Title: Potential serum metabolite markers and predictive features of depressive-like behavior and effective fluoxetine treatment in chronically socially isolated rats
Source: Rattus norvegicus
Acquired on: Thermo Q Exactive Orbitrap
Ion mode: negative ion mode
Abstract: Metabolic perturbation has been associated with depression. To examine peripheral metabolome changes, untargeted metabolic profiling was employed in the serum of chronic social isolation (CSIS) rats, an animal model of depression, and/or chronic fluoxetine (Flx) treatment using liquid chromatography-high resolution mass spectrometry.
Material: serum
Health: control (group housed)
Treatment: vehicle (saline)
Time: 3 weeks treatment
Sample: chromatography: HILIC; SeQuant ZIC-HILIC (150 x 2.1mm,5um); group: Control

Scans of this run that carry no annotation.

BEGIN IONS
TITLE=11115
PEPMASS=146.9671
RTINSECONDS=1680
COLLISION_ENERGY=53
52.205 4
60.872 4
61.988 100
63.690 4
88.246 4
89.025 7
91.473 5
95.369 5
100.494 5
119.565 5
END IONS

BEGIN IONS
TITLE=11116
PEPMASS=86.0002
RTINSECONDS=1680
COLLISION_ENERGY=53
75.312 21
86.000 100
END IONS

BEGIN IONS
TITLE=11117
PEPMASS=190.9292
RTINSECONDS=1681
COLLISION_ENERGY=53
51.190 47
66.735 56
102.950 100
107.469 65
119.076 66
131.475 63
END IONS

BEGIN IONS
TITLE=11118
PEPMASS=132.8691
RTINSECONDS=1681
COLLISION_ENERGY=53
58.276 26
61.068 25
65.829 29
91.975 41
124.607 28
132.869 100
END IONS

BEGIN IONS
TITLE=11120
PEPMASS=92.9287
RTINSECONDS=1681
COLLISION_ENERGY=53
65.014 100
69.059 73
END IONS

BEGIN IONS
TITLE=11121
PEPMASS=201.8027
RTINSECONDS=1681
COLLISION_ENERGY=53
56.345 74
62.822 65
68.134 73
71.389 70
98.004 80
140.401 90
192.374 100
END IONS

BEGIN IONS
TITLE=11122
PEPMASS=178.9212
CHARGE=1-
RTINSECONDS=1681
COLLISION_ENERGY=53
51.774 48
57.976 100
60.337 54
71.061 57
78.166 56
81.290 60
107.716 62
140.250 64
146.580 52
END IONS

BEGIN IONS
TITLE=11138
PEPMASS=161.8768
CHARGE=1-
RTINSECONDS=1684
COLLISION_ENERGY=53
50.928 33
79.935 29
143.867 100
161.877 89
END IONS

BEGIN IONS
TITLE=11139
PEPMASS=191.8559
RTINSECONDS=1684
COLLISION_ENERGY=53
61.988 100
90.984 40
145.863 78
163.874 65
189.117 36
END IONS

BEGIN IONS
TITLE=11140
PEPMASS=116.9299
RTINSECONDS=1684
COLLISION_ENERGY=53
68.077 26
72.039 22
93.877 25
99.927 100
106.137 23
116.930 78
END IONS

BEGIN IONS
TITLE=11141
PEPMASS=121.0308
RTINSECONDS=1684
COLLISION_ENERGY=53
52.193 23
53.027 28
86.185 26
116.552 30
121.031 100
END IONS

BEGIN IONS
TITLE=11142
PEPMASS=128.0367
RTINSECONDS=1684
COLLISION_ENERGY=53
66.977 54
70.592 76
80.829 54
81.614 59
96.340 79
128.037 100
END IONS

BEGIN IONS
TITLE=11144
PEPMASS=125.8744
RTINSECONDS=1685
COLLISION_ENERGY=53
50.731 67
54.059 65
57.563 68
88.467 71
97.858 71
109.091 100
END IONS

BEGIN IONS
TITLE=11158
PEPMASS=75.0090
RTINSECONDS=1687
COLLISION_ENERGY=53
51.575 13
53.352 14
75.009 100
END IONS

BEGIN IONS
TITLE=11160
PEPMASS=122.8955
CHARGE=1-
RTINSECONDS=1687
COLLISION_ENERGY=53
59.078 84
62.095 93
73.804 98
115.736 100
END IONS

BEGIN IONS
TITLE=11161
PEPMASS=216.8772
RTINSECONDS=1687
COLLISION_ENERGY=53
61.988 100
124.892 94
134.093 68
153.987 59
200.008 72
END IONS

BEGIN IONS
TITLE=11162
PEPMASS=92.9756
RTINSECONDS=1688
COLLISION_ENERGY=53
65.014 100
73.292 87
87.497 89
END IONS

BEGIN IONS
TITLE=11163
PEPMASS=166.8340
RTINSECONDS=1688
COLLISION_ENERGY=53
55.097 81
60.126 75
62.133 94
71.588 87
85.140 95
89.919 82
95.342 100
99.491 77
107.451 83
121.749 81
142.134 82
END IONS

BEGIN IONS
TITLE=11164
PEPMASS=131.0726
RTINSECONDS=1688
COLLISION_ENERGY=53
60.096 98
61.229 96
70.705 88
72.957 96
88.107 100
102.137 94
END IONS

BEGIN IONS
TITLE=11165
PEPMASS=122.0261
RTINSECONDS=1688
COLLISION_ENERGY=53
57.983 25
61.988 100
73.092 25
91.975 29
94.030 34
END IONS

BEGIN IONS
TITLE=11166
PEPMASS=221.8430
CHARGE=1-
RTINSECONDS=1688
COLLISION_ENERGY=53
52.496 28
64.771 29
78.829 31
88.610 33
93.392 39
94.215 34
101.831 31
102.870 30
105.826 36
130.263 34
221.844 100
END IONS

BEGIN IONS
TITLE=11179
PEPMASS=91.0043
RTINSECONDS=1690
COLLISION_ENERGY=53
50.438 89
59.091 81
74.108 89
76.526 97
81.748 100
END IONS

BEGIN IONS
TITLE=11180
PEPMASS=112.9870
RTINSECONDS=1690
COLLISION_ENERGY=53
53.248 5
68.996 100
76.613 5
83.707 5
END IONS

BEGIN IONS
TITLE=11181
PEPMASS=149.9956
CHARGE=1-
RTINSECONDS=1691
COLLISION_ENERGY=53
53.946 30
91.975 37
106.006 66
111.022 36
149.996 100
END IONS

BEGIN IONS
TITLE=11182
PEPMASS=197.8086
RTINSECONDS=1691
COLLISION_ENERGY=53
56.985 4
61.988 5
96.053 5
160.843 28
162.840 100
197.809 42
END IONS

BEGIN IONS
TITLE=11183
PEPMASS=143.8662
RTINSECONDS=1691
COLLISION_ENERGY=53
88.875 100
98.926 82
109.966 67
END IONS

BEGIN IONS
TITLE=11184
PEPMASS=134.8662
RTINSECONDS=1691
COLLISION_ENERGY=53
53.030 17
109.882 24
132.142 18
134.867 100
END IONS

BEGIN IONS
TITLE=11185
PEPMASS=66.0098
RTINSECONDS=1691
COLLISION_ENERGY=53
50.108 4
57.856 4
63.844 4
66.010 100
END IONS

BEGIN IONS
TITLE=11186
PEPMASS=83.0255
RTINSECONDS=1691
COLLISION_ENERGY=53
51.768 18
51.960 22
56.692 20
59.743 20
78.915 21
83.026 100
END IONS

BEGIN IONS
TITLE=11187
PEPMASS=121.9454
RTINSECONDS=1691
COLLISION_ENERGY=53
61.988 100
74.059 21
107.018 27
END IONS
